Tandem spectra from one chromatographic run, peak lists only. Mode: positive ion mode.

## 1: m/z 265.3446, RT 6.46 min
m/z, norm. int.
139.0632, 13
177.0045, 4
203.0568, 100
204.1105, 8
219.0847, 5
247.0275, 78
248.0539, 7

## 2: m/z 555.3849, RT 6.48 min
m/z, norm. int.
273.0716, 21
320.9908, 21
379.2242, 20
405.1503, 21
423.1448, 26
449.3635, 27
468.0852, 22
479.0966, 21
495.1403, 21
509.1516, 22
511.2159, 91
512.1992, 27
519.1398, 39
524.1171, 31
536.2483, 55
537.1211, 100
537.9977, 30
538.1632, 22

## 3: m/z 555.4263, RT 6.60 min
m/z, norm. int.
289.1099, 25
305.1074, 24
333.0688, 14
405.1832, 12
423.1446, 21
441.0219, 14
443.0775, 11
467.1892, 15
480.1224, 12
509.9307, 12
511.2266, 100
512.2378, 41
520.1091, 19
521.1200, 17
525.2634, 13
536.0638, 32
537.0174, 24
538.1270, 12

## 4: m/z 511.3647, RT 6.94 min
m/z, norm. int.
265.1210, 19
301.0488, 25
357.0461, 18
361.1333, 31
369.0990, 19
385.1786, 20
423.1275, 43
436.3033, 18
449.1556, 26
455.1566, 19
465.0903, 52
467.1761, 78
473.9810, 18
492.2405, 53
493.1920, 100
494.1393, 41
495.1542, 78
509.0780, 24

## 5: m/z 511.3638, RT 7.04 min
m/z, norm. int.
275.1154, 18
303.0671, 27
317.1081, 36
361.0742, 15
387.1637, 100
425.1563, 27
431.1788, 19
441.1626, 17
449.2207, 28
450.2770, 16
467.2185, 39
468.3567, 29
477.0601, 15
489.0160, 22
492.1782, 55
493.0620, 44
493.2611, 16
495.2043, 64

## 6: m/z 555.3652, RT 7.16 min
m/z, norm. int.
312.1035, 9
377.9781, 13
391.9708, 8
423.1618, 13
467.1306, 12
478.1328, 9
493.0898, 15
508.0844, 8
510.0555, 12
511.2432, 30
517.1193, 8
518.1699, 70
519.1506, 14
524.3373, 8
535.0106, 8
536.1169, 100
537.1811, 45
538.0883, 11

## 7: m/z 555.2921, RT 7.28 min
m/z, norm. int.
233.0474, 13
349.0959, 13
423.1765, 18
449.1864, 13
467.1237, 17
493.1267, 13
495.1519, 12
508.1088, 20
509.1089, 11
511.1766, 45
512.1715, 18
517.1105, 100
518.1399, 68
519.1715, 19
535.0856, 96
536.1763, 58
537.1213, 18
538.1377, 13

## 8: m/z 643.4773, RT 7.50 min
m/z, norm. int.
348.0782, 100
349.1431, 27
449.1216, 7
467.2546, 7
511.2314, 10
556.2218, 6
582.3293, 10
594.1300, 7
597.9777, 7
599.2368, 40
600.3113, 9
601.1461, 7
605.9833, 7
608.0579, 7
624.1169, 18
625.2164, 14
626.1813, 7
627.2461, 8

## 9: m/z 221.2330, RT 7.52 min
m/z, norm. int.
119.0638, 7
123.0737, 29
124.9564, 18
133.1154, 16
137.0554, 19
145.0566, 11
147.1284, 24
149.0140, 12
151.0841, 9
163.0257, 10
165.0394, 100
173.0532, 20
174.9452, 12
183.0302, 39
186.2410, 15
190.9220, 10
201.0402, 13
203.0316, 21

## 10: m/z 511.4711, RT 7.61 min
m/z, norm. int.
295.0922, 14
369.1831, 20
385.1691, 13
387.1463, 100
391.1139, 45
392.1206, 14
405.1199, 9
437.1243, 8
448.2018, 12
449.1537, 12
463.2370, 10
467.1494, 32
474.1930, 10
491.0245, 10
492.1961, 16
493.1977, 38
494.1869, 23
495.1998, 35

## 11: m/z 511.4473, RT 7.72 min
m/z, norm. int.
341.1386, 10
369.1345, 56
375.3749, 11
376.2672, 23
377.2565, 30
381.0991, 12
385.2365, 17
387.1487, 100
391.0785, 11
423.1979, 17
437.1473, 11
453.1835, 48
467.2305, 49
477.1512, 21
492.1529, 17
493.1772, 58
494.2134, 21
495.2518, 31

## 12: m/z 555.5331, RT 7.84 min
m/z, norm. int.
215.0334, 13
389.2710, 17
405.1750, 13
424.2045, 14
437.1548, 13
449.1714, 21
455.2870, 14
476.5580, 14
491.1429, 17
493.4612, 12
495.0471, 15
511.2260, 100
512.1995, 26
520.1875, 13
527.1240, 14
535.1637, 14
537.2087, 28
538.1317, 24

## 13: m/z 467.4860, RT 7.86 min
m/z, norm. int.
215.0451, 14
223.0815, 15
267.1581, 16
283.0937, 19
293.1958, 14
333.1488, 15
336.1962, 18
379.0412, 16
395.1259, 18
423.1187, 41
431.1514, 30
432.2385, 16
433.1753, 36
447.1740, 22
448.1516, 19
449.1377, 100
450.0746, 69
451.2292, 85

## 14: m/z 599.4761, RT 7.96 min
m/z, norm. int.
298.0258, 14
357.1190, 15
442.2720, 13
468.1542, 14
508.1241, 13
511.1494, 37
537.0909, 13
549.2126, 16
555.1790, 100
556.2213, 37
563.1698, 18
564.0506, 17
564.2552, 13
579.9670, 16
581.1587, 75
582.0086, 23
583.1257, 13
585.0218, 16

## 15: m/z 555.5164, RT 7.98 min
m/z, norm. int.
361.2006, 19
392.0849, 15
405.1755, 27
425.2626, 16
449.2031, 36
467.1160, 21
478.1481, 19
492.9983, 19
503.0887, 18
508.1180, 17
509.1739, 15
510.1049, 40
511.2244, 100
512.3180, 15
536.1604, 31
537.2205, 68
539.0818, 28
545.6168, 17

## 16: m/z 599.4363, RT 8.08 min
m/z, norm. int.
288.9642, 21
296.9746, 21
343.0261, 20
349.2871, 32
401.9598, 17
449.2647, 43
509.2375, 24
516.1443, 15
524.0476, 24
531.8668, 19
537.1609, 21
555.2380, 100
556.2047, 24
562.1577, 16
563.0580, 27
566.9906, 23
581.0815, 49
591.4915, 17

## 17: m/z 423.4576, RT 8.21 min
m/z, norm. int.
165.1612, 9
243.1490, 39
244.0696, 10
267.1252, 14
281.1007, 11
283.1663, 12
284.1042, 10
309.1111, 10
317.0654, 16
325.1464, 10
335.1195, 39
353.1469, 16
365.1588, 10
377.2508, 13
379.1210, 15
404.2361, 29
405.2026, 100
406.3260, 17

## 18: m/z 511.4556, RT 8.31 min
m/z, norm. int.
179.0549, 24
243.1028, 21
297.1158, 27
305.0124, 35
386.2453, 23
387.1182, 48
405.1642, 23
450.1955, 31
451.0994, 33
456.2217, 24
467.1455, 61
473.2190, 24
475.1578, 21
479.0578, 26
492.2100, 52
493.1312, 100
494.2108, 74
495.1913, 100

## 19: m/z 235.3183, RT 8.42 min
m/z, norm. int.
119.0741, 6
131.0883, 14
133.0778, 7
144.0446, 6
147.1207, 19
157.0971, 21
159.1087, 84
161.0976, 7
175.0686, 29
176.1277, 27
179.0829, 9
185.1054, 21
189.0975, 60
191.1072, 100
193.0842, 11
203.0425, 52
207.0675, 24
217.0775, 22

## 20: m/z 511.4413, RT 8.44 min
m/z, norm. int.
335.1996, 13
361.1686, 15
369.1650, 85
385.2607, 13
387.1488, 100
423.0744, 16
428.1447, 23
446.1755, 49
447.1164, 16
449.1082, 13
467.1740, 52
468.2376, 14
491.1247, 44
492.1371, 35
493.1798, 29
494.2901, 47
495.2222, 54
500.6938, 19

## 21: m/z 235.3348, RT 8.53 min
m/z, norm. int.
131.1243, 19
133.1103, 9
135.0691, 7
147.0893, 29
151.1368, 7
157.1283, 21
159.1114, 100
161.0744, 12
175.1179, 43
176.0994, 33
179.0809, 9
185.0624, 39
189.1249, 68
191.1045, 91
193.0790, 16
203.0767, 63
207.0931, 27
217.1027, 17

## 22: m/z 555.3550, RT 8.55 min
m/z, norm. int.
191.2294, 17
195.0609, 14
300.9592, 13
367.9009, 20
390.1521, 12
449.2057, 33
451.2989, 13
455.3164, 13
507.1413, 32
510.1122, 22
511.1849, 100
513.1152, 13
514.1923, 14
519.2374, 25
537.0947, 35
537.4080, 21
537.9983, 12
539.1690, 13

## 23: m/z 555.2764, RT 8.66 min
m/z, norm. int.
330.9603, 43
341.3995, 31
347.0574, 34
368.4283, 33
369.3969, 100
379.9280, 27
450.2428, 33
483.1181, 48
492.3351, 58
493.2095, 26
511.2815, 78
512.2242, 61
513.7122, 29
516.9352, 60
533.0217, 44
536.0533, 27
537.3138, 49
539.2045, 41

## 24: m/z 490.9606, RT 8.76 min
m/z, norm. int.
257.0619, 100
258.0566, 11
415.1486, 5
435.1862, 5
453.1849, 8
471.2209, 21
472.1952, 12
473.2209, 5

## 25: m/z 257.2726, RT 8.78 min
m/z, norm. int.
188.7719, 56
200.1913, 21
201.0490, 53
211.0275, 24
213.0991, 55
219.1879, 53
224.8968, 23
233.7718, 20
237.0549, 100
239.0891, 84
254.1789, 43

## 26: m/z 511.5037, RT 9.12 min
m/z, norm. int.
291.9906, 17
355.0842, 18
379.1802, 28
386.0221, 19
401.9913, 17
451.3286, 24
453.3632, 19
454.1914, 21
462.3033, 19
467.2221, 100
475.2276, 29
485.2532, 26
487.7409, 17
492.2066, 43
493.2514, 72
495.1821, 70
498.1180, 29
501.1163, 22

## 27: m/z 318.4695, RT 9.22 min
m/z, norm. int.
264.2665, 4
265.2582, 9
270.2682, 6
282.2695, 60
283.2495, 10
300.2687, 100
301.2583, 15

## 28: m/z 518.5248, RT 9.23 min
m/z, norm. int.
184.0523, 100
185.0627, 6
500.2899, 80
501.2459, 22

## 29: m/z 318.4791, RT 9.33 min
m/z, norm. int.
264.2887, 5
265.2076, 12
270.2244, 6
282.2912, 67
283.1644, 5
300.2819, 100
301.2543, 14

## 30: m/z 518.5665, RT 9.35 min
m/z, norm. int.
184.0225, 42
483.2399, 7
499.1906, 6
500.3102, 100
501.2707, 30

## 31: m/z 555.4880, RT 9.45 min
m/z, norm. int.
361.0926, 25
405.1558, 18
424.1490, 18
434.0856, 19
449.1883, 22
450.9596, 22
454.1139, 16
467.2958, 45
488.0842, 27
493.1402, 19
493.8036, 24
511.1802, 100
511.3609, 17
515.0703, 16
522.2094, 22
536.3390, 16
537.0148, 43
538.1831, 19

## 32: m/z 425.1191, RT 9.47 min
m/z, norm. int.
189.0880, 22
193.1189, 19
213.0836, 18
229.1325, 28
231.1103, 49
281.0665, 23
283.0986, 20
323.1688, 19
325.1849, 22
335.1365, 22
353.1470, 94
354.1700, 20
379.2079, 25
389.2312, 50
405.2542, 71
406.2910, 23
407.2452, 88
423.1747, 100

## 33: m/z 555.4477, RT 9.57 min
m/z, norm. int.
405.2055, 22
406.0861, 18
423.1623, 30
433.1317, 35
449.1309, 17
455.2574, 23
467.2143, 16
487.4597, 19
493.1482, 21
497.0970, 20
500.8658, 19
511.2849, 100
515.1450, 25
521.3295, 16
522.1431, 23
537.2704, 35
538.2384, 30
544.6710, 17

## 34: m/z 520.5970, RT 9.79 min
m/z, norm. int.
184.0296, 100
185.0202, 6
502.2607, 93
503.2805, 24
504.3129, 5

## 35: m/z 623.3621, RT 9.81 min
m/z, norm. int.
232.0534, 11
295.1893, 11
324.8970, 10
330.2430, 10
351.1030, 10
369.1109, 60
405.1469, 8
423.1631, 100
424.1862, 31
441.0645, 10
477.2368, 69
495.2267, 15
496.2636, 8
522.5973, 8
527.2117, 8
551.1619, 94
569.2075, 77
593.6468, 8

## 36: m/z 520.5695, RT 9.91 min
m/z, norm. int.
184.0216, 38
502.3068, 100
503.2804, 27
504.3133, 5

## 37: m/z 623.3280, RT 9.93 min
m/z, norm. int.
349.0825, 23
419.1707, 13
423.1427, 34
477.1620, 12
495.2771, 12
523.1324, 10
524.4281, 12
551.1710, 46
552.1933, 13
564.1086, 14
569.1501, 18
577.2269, 27
578.1671, 13
580.5114, 10
587.0826, 13
605.1392, 34
606.1687, 11
621.3238, 100

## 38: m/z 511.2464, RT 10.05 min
m/z, norm. int.
273.0951, 25
282.0394, 21
332.1434, 35
361.0495, 23
376.2252, 53
377.2749, 100
378.2962, 45
385.1788, 27
423.2196, 21
440.0989, 21
449.1468, 44
466.1349, 28
467.1990, 77
476.3833, 26
492.2908, 27
493.1505, 72
494.1815, 16
495.2343, 23

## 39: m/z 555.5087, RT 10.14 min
m/z, norm. int.
244.0531, 13
366.9906, 18
405.1730, 15
423.2281, 12
449.1924, 33
456.2924, 19
467.1926, 12
493.2204, 31
507.7258, 13
511.2124, 100
512.2422, 13
519.1544, 13
519.3370, 12
525.1562, 15
535.2848, 13
536.1964, 10
537.0929, 15
537.3137, 13

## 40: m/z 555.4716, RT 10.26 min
m/z, norm. int.
269.0729, 21
277.1323, 11
280.0619, 10
423.1948, 18
467.2207, 10
471.1338, 15
495.2233, 15
497.2454, 25
499.0792, 21
510.1213, 100
511.2205, 50
512.2321, 14
513.1172, 49
515.1012, 23
536.4226, 13
537.2021, 13
537.4327, 11
538.3531, 13

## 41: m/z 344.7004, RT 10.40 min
m/z, norm. int.
120.0944, 16
185.2155, 6
186.1059, 5
202.9392, 8
240.1768, 100
241.1617, 6
244.9594, 23
260.9630, 5
265.1791, 7
282.2281, 8
292.2462, 7
297.0706, 8
300.2783, 23
301.1553, 12
322.1422, 5
325.2045, 9
327.1131, 7
328.2493, 48

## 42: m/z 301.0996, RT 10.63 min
m/z, norm. int.
199.8659, 26
200.9280, 14
218.9235, 87
226.9281, 17
227.9283, 13
229.0529, 15
236.8082, 33
236.9469, 15
245.1526, 69
254.0358, 22
273.1199, 27
281.0614, 100
282.2984, 87
282.9966, 17
283.2396, 41
284.1775, 17
287.8656, 27
298.9116, 19

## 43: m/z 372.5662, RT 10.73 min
m/z, norm. int.
116.1064, 61
117.1323, 8
282.2863, 38
283.3073, 9
300.2459, 100
301.1997, 16
306.1446, 5
336.1614, 4
336.3879, 4
354.3369, 27
355.3819, 10

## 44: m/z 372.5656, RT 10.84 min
m/z, norm. int.
116.0995, 44
117.0251, 8
265.2461, 7
268.2412, 15
282.2550, 25
283.2478, 100
284.2768, 15
300.2200, 55
301.2405, 15
310.3004, 15
311.2088, 4
353.3094, 10
354.3224, 33
355.2136, 5

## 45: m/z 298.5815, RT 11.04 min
m/z, norm. int.
137.0218, 22
146.0218, 29
153.0819, 100
159.0529, 24
170.8442, 71
181.1078, 56
186.9591, 28
198.8970, 81
235.2093, 27
245.2726, 22
253.1758, 96
254.1465, 53
261.1401, 51
279.0793, 75
279.2394, 41
280.1420, 25
280.9913, 67
281.2242, 56

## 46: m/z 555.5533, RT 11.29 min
m/z, norm. int.
283.1350, 10
405.1707, 11
423.3123, 13
449.2097, 21
493.2872, 11
510.1292, 12
511.1797, 100
512.1996, 13
522.8045, 11
523.9656, 13
533.0194, 11
536.0984, 14
536.5369, 12
537.3003, 33
538.0848, 10
538.6138, 14
539.0930, 14
539.3831, 17

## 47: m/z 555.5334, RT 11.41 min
m/z, norm. int.
176.9850, 21
257.8672, 17
371.2279, 31
408.2719, 14
423.2266, 24
467.0361, 17
483.2407, 14
493.2165, 25
503.1470, 14
505.8354, 12
511.2192, 47
521.3656, 12
522.0538, 13
537.3102, 26
539.2162, 100
539.5204, 14
540.2068, 13
546.9868, 13

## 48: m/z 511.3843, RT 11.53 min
m/z, norm. int.
327.1794, 6
377.2886, 100
378.2634, 31
423.3302, 4
424.2861, 7
467.1732, 16
491.1407, 6
492.0308, 5
493.2561, 12
494.2554, 8
495.2927, 18

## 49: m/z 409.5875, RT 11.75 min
m/z, norm. int.
195.1043, 9
213.1016, 43
227.1160, 10
249.1423, 8
251.1747, 15
263.0984, 14
265.1140, 13
267.1574, 100
268.1439, 20
291.1639, 6
295.1968, 13
307.2162, 10
309.1743, 35
310.2242, 15
321.1843, 35
322.1531, 6
391.2703, 31
392.2952, 9

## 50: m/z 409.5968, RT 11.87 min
m/z, norm. int.
195.0852, 14
199.1476, 26
211.0744, 14
213.0975, 25
227.1133, 14
239.1252, 14
267.1224, 92
268.1818, 29
295.1427, 14
307.1874, 13
309.1515, 36
321.2160, 34
334.0792, 15
335.1230, 23
339.2369, 14
373.2409, 15
391.2880, 100
393.1815, 13

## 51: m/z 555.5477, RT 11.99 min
m/z, norm. int.
200.0033, 17
223.1469, 19
264.8662, 16
317.1690, 16
405.1984, 14
429.3886, 13
454.1780, 11
476.3969, 15
481.2206, 22
493.2296, 11
496.0847, 11
511.1764, 100
512.2229, 14
523.0853, 17
536.3800, 31
537.1824, 37
538.1823, 15
539.1957, 38

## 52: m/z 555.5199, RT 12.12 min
m/z, norm. int.
371.1837, 60
372.2005, 33
393.2512, 18
394.1470, 19
455.0728, 26
457.2777, 19
467.1236, 61
477.2422, 23
493.1470, 21
508.2358, 18
511.2443, 100
529.2435, 22
535.6183, 18
536.3391, 28
537.0992, 29
538.3732, 55
539.3856, 24
553.1362, 24

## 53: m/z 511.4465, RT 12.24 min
m/z, norm. int.
273.1335, 25
337.2393, 17
355.0569, 18
377.1550, 23
377.4064, 81
379.2581, 29
392.1980, 17
423.2003, 41
427.1265, 19
437.7410, 19
466.1293, 17
467.2386, 100
468.2099, 16
478.1782, 18
492.1628, 29
493.2541, 63
494.0856, 32
495.1709, 19

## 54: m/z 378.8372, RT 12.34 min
m/z, norm. int.
145.0935, 22
147.0746, 16
157.1166, 34
159.0870, 45
171.1256, 59
172.0853, 18
185.0749, 24
187.1219, 18
197.0670, 22
199.0732, 28
213.1255, 18
239.1182, 24
251.1039, 27
253.1410, 100
254.1508, 29
293.1568, 16
295.1687, 68
309.2374, 67

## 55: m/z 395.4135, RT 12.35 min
m/z, norm. int.
227.1035, 16
237.1385, 12
251.1516, 42
252.1876, 9
253.1641, 19
269.1815, 50
270.2032, 11
271.1611, 13
293.1913, 46
294.1980, 17
297.2043, 9
307.2020, 27
311.1696, 100
312.1824, 23
325.1864, 20
335.2267, 8
377.3020, 98
378.2320, 28

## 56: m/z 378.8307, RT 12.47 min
m/z, norm. int.
142.0939, 18
147.0520, 18
155.0714, 20
157.1138, 52
158.1300, 21
159.0775, 45
171.0652, 56
183.1676, 27
197.1281, 28
199.0775, 24
251.1516, 48
252.1054, 34
253.2137, 80
293.1765, 100
294.1569, 16
296.2372, 22
297.1318, 22
358.9940, 21

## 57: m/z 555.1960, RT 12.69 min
m/z, norm. int.
227.9907, 14
269.1674, 20
393.3141, 47
405.1489, 19
419.0432, 42
423.2542, 18
449.0688, 17
461.5544, 24
465.4892, 17
491.7207, 22
509.0218, 26
510.2381, 20
511.2975, 100
512.1628, 14
523.5544, 22
523.9016, 14
536.1739, 20
537.1831, 16

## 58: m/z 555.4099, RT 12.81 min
m/z, norm. int.
255.0844, 15
339.0505, 17
367.2686, 13
405.1420, 29
419.1388, 27
420.2524, 16
449.2404, 14
493.2422, 17
495.2083, 16
509.0585, 19
509.2778, 13
511.1907, 100
512.2060, 17
513.4961, 13
521.6157, 12
535.8008, 17
537.2009, 50
539.3532, 21

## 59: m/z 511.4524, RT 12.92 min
m/z, norm. int.
287.0695, 6
327.1207, 12
343.1426, 100
344.2223, 12
361.2338, 8
369.1821, 10
377.3012, 13
419.2718, 7
420.2995, 6
424.1913, 8
431.1546, 10
467.2520, 21
468.1910, 12
469.2481, 6
491.6779, 6
493.1386, 19
493.3583, 17
494.3440, 7

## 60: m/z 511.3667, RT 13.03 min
m/z, norm. int.
321.9906, 17
327.1799, 41
335.1361, 25
343.1407, 70
369.7407, 20
377.3326, 45
423.2161, 30
449.2064, 61
450.3082, 25
455.1978, 19
467.1723, 100
488.5852, 16
491.1413, 18
492.4619, 19
493.3207, 74
494.2166, 40
495.1927, 27
501.2907, 23

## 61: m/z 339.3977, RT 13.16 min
m/z, norm. int.
163.1051, 5
181.1112, 4
185.1304, 5
195.0829, 7
199.1406, 6
213.1400, 5
227.1755, 4
241.1938, 9
255.2221, 7
269.1710, 6
283.2052, 5
303.3239, 30
304.3006, 4
321.2682, 100
322.3271, 12

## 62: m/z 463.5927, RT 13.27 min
m/z, norm. int.
355.1982, 100
356.1436, 17
445.2029, 21

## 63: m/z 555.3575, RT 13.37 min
m/z, norm. int.
242.9904, 13
255.0538, 24
257.1256, 16
347.2009, 16
354.3029, 18
379.1456, 23
423.2625, 13
449.2955, 15
467.2564, 29
491.3963, 20
493.0894, 13
494.2708, 15
511.1859, 100
512.1729, 25
513.2205, 16
517.3903, 12
537.3428, 49
538.3950, 13

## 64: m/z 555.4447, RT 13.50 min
m/z, norm. int.
273.0519, 25
300.2122, 16
318.1781, 14
371.2935, 16
378.9908, 19
401.1714, 14
423.1795, 15
431.3969, 19
465.1783, 13
493.2388, 28
494.2389, 20
509.0217, 17
511.2031, 100
513.1130, 15
536.4298, 14
537.3452, 48
538.4448, 29
539.2930, 54

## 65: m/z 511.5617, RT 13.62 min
m/z, norm. int.
211.0294, 13
256.2316, 100
257.0430, 26
283.1671, 82
284.2076, 17
311.2812, 32
329.2093, 13
343.2102, 11
377.3905, 30
379.1281, 24
387.7729, 25
391.1470, 10
465.1732, 10
467.2612, 43
468.1170, 13
493.1231, 16
493.4403, 23
507.0231, 11

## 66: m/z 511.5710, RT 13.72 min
m/z, norm. int.
228.2097, 31
256.2329, 82
283.2536, 68
325.0842, 22
364.2946, 24
405.0735, 30
409.3657, 23
436.2237, 51
437.3016, 32
438.2058, 25
467.2226, 100
473.1167, 31
475.4202, 22
492.1635, 50
492.4633, 29
493.2318, 49
495.2750, 65
505.7854, 22

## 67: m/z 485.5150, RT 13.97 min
m/z, norm. int.
215.1782, 33
228.0340, 100
244.0219, 33
255.3028, 36
256.0420, 44
304.9281, 35
311.0529, 33
316.0844, 48
331.1468, 35
361.9594, 77
393.4593, 59
406.7098, 82
421.0220, 38
442.1784, 49
459.2722, 40
465.1792, 65
466.3832, 79
476.1942, 56

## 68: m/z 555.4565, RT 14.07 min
m/z, norm. int.
214.2092, 16
283.1147, 18
311.2172, 33
311.7432, 16
317.0858, 22
326.1156, 20
379.1837, 18
399.3554, 22
449.2245, 29
491.1792, 16
493.1635, 16
497.1403, 23
510.0649, 16
510.4608, 19
511.2802, 100
536.4466, 16
538.2760, 34
539.4604, 29

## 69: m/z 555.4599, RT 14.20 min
m/z, norm. int.
270.2938, 34
283.3031, 27
284.2106, 19
298.2826, 49
311.2300, 47
312.2656, 28
405.1552, 21
449.1140, 22
457.2546, 18
467.1216, 29
487.9592, 19
493.2827, 25
510.1494, 16
511.1700, 100
512.2883, 26
513.1462, 28
536.3014, 20
537.1156, 18

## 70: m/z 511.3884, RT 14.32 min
m/z, norm. int.
184.9904, 18
257.0275, 23
283.2016, 18
327.1573, 37
361.1169, 27
376.8859, 24
377.2960, 18
388.4611, 23
413.1696, 64
413.2941, 19
423.1519, 20
466.1492, 18
467.1853, 100
468.2672, 35
474.3433, 18
477.3172, 31
491.3145, 20
493.2503, 34

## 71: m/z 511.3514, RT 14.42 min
m/z, norm. int.
256.1516, 49
283.1604, 100
327.0948, 39
329.2095, 18
377.1468, 18
379.0868, 20
404.9009, 25
413.2812, 18
420.2405, 19
420.9280, 18
423.1669, 45
465.3753, 48
467.1915, 62
468.2046, 48
492.9940, 18
493.5081, 20
494.1996, 20
503.3310, 29

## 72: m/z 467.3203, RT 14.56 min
m/z, norm. int.
239.0993, 90
251.2691, 27
256.2405, 32
283.0911, 100
335.0380, 58
337.1174, 60
339.0903, 29
345.1013, 28
361.2340, 24
374.3657, 31
421.2029, 29
422.3604, 26
423.1638, 77
424.1750, 65
426.1767, 33
445.3533, 40
447.3421, 35
465.1608, 37

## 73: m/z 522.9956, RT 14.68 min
m/z, norm. int.
270.2717, 81
271.3385, 22
298.3311, 100
299.3358, 32
394.1536, 5
506.4947, 4

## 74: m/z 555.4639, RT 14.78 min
m/z, norm. int.
270.2194, 6
298.3520, 100
299.3041, 31
300.3141, 30
421.1174, 7
449.1717, 6
467.1514, 6
493.0436, 5
493.3424, 6
511.2687, 21
512.2021, 4
519.7717, 4
536.4578, 4
539.3967, 6

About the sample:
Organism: Fungi
MS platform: amaZon X
Preparation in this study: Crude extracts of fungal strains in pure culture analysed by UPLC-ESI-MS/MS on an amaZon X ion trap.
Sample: material: crude extract of pure fungal culture; method: UPLC-ESI-MS/MS, amaZon X; setting: root endosphere isolate
Study: Metabolomics-based chemotaxonomy of root endophytic fungi - UPLC-ESI-MS/MS dataset
Tags: Endophytes, Fungi
